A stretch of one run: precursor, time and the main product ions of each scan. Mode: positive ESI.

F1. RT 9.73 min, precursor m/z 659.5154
m/z abundance
136.063 0.029
140.068 0.019
284.818 0.036
495.274 0.021
551.341 0.027
656.488 0.075
657.493 0.027
659.516 1.000

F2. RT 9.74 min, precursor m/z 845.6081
m/z abundance
227.202 0.012
228.206 0.006
845.608 1.000

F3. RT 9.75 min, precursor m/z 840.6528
m/z abundance
227.202 1.000
228.205 0.160
840.653 0.099

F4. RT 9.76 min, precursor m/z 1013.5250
m/z abundance
845.608 1.000
846.610 0.399
847.614 0.143
848.618 0.032

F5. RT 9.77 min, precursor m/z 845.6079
m/z abundance
227.203 0.016
228.205 0.008
845.608 1.000

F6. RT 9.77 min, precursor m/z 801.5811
m/z abundance
227.202 0.008
228.206 0.005
801.581 1.000

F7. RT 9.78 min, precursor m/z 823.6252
m/z abundance
227.202 1.000
228.206 0.148
523.367 0.069
820.571 0.037
821.623 0.429
823.630 0.071

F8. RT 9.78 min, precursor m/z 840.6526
m/z abundance
227.202 1.000
228.206 0.159

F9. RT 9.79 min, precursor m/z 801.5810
m/z abundance
227.202 0.009
228.206 0.005
801.582 1.000

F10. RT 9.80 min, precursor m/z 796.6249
m/z abundance
227.202 1.000
228.205 0.147
796.623 0.073

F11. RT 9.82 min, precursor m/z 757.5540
m/z abundance
227.202 0.005
757.554 1.000

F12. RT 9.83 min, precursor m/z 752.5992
m/z abundance
227.202 1.000
228.206 0.161
752.598 0.064

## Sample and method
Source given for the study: Marine Sediment
Instrument: impact
Study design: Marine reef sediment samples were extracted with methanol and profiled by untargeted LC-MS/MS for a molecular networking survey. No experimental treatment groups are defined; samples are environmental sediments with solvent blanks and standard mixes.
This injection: material: marine reef sediment; extract: 50% methanol; method: C18 RP-UHPLC, positive mode, Bruker maXis Impact
Study: SEED Sediment Samples Dec 2018
Tags: Marine Sediment, Reef, Soil
